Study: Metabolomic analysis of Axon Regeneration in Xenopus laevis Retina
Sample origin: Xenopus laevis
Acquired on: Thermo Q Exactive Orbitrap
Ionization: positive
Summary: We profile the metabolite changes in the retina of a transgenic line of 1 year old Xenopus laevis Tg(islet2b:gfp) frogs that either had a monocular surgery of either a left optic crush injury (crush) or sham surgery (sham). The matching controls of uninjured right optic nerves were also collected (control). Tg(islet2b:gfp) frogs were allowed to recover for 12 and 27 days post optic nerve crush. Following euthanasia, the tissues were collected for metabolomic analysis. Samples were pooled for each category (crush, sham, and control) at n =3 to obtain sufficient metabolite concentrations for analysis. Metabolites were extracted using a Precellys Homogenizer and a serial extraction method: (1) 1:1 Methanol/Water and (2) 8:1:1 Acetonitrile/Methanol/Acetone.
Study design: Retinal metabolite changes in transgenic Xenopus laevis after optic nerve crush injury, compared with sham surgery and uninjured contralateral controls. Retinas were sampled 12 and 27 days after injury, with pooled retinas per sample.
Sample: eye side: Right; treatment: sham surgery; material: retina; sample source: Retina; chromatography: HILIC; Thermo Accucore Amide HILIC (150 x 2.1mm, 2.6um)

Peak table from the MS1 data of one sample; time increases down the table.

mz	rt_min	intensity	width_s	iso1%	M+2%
372.2421	3.19	3.6e5	10	25	-
167.0923	3.19	3.3e5	17	-	-
180.0875	3.19	3.3e5	10	-	-
79.9901	3.19	3.2e5	9	-	-
254.1894	3.19	3.2e5	7	-	-
312.2886	3.19	3.2e5	7	-	-
378.1968	3.19	3.1e5	23	-	-
414.3352	3.19	3.0e5	17	29	-
330.1987	3.19	2.7e5	13	-	-
296.2937	3.19	2.5e5	12	-	-
374.2612	3.19	2.4e5	16	-	-
388.2404	3.19	2.1e5	20	-	-
285.3271	3.19	2.0e5	21	-	-
576.4308	3.19	2.0e5	12	-	-
608.3831	3.19	2.0e5	15	-	-
882.5652	3.19	2.0e5	13	-	-
441.7864	3.19	1.8e5	8	58	-
119.1178	3.19	1.7e5	9	-	-
387.0859	3.19	1.6e5	18	-	-
115.1229	3.19	1.6e5	21	-	-
108.0573	3.19	1.5e5	10	-	-
699.4254	3.19	1.5e5	19	-	-
334.2860	3.19	1.5e5	21	-	-
144.1379	3.19	1.5e5	10	-	-
652.4092	3.19	1.5e5	10	-	-
232.2053	3.19	1.4e5	9	-	-
665.4645	3.19	1.4e5	18	-	-
160.1328	3.19	1.3e5	14	-	-
562.4154	3.19	1.3e5	19	-	-
320.2243	3.19	1.2e5	7	-	-
336.2732	3.19	1.2e5	18	-	-
342.3355	3.19	1.0e5	16	-	-
130.1224	3.19	1.0e5	17	-	-
110.0713	3.19	8.5e4	21	-	-
347.1296	3.19	8.4e4	10	-	-
592.6734	3.19	8.0e4	7	-	-
241.1831	3.19	7.8e4	21	-	-
403.1921	3.19	7.4e4	6	-	-
296.2422	3.20	2.4e5	22	-	-
316.3200	3.20	2.1e5	20	-	-
251.2039	3.20	1.1e5	49	-	-
94.0528	3.20	1.1e5	169	-	-
864.5509	3.22	5.5e5	23	-	-
166.0719	3.22	5.3e5	15	-	-
92.9456	3.22	1.6e5	13	-	-
211.1296	3.22	1.1e5	9	-	-
368.3511	3.22	9.7e4	17	-	-
272.2939	3.22	9.4e4	18	-	-
93.0571	3.22	8.8e4	15	-	-
138.0910	3.22	8.7e4	52	-	-
156.1379	3.24	2.7e5	31	-	-
574.3121	3.26	1.2e5	22	-	-
791.5392	3.27	2.7e5	19	-	-
762.5044	3.29	1.4e5	17	-	-
764.5202	3.31	6.3e5	17	36	-
792.5523	3.31	5.1e5	16	56	-
120.0555	3.31	3.2e5	217	-	-
252.1433	3.31	2.3e5	24	-	-
314.3405	3.31	1.6e5	9	-	-
183.1002	3.31	1.2e5	36	-	-
218.1897	3.34	3.0e5	19	-	-
866.5676	3.34	2.9e5	24	58	-
748.5253	3.34	1.9e5	21	42	-
810.5042	3.34	1.5e5	24	55	-
289.2919	3.34	1.5e5	20	-	-
766.5368	3.34	1.2e5	9	-	-
362.3040	3.34	1.1e5	21	-	-
511.3014	3.34	1.1e5	18	-	-
88.1124	3.36	7.3e5	5	-	-
183.1065	3.36	5.5e5	23	-	-
528.3279	3.36	3.5e5	18	24	-
203.1385	3.36	2.4e5	19	-	-
241.1691	3.36	2.3e5	13	-	-
774.5409	3.36	2.1e5	24	-	-
206.1897	3.36	2.0e5	17	-	-
155.0689	3.36	1.7e5	20	-	-
204.1741	3.36	1.5e5	6	-	-
322.1344	3.36	1.4e5	23	-	-
214.2522	3.36	1.4e5	23	-	-
378.2415	3.36	1.4e5	16	-	-
207.1850	3.36	1.0e5	12	-	-
814.5362	3.36	1.0e5	19	-	-
583.3752	3.36	9.1e4	20	-	-
93.1695	3.36	9.1e4	14	-	-
240.1739	3.36	8.9e4	6	-	-
252.1739	3.36	8.6e4	18	-	-
268.1687	3.36	8.4e4	17	-	-
696.4354	3.36	8.0e4	20	-	-
786.5042	3.36	7.7e4	19	-	-
179.0688	3.36	7.3e4	17	-	-
776.5567	3.36	6.9e4	14	-	-
315.3076	3.36	6.8e4	8	-	-
286.3094	3.38	7.1e5	4	-	-
228.2315	3.38	5.6e5	5	-	-
175.0012	3.38	4.0e5	18	-	-
212.1428	3.38	3.2e5	7	-	-
428.3720	3.38	3.2e5	7	-	-
430.3876	3.38	2.2e5	7	-	-
100.0871	3.38	2.0e5	23	-	-
788.5204	3.38	1.6e5	20	-	-
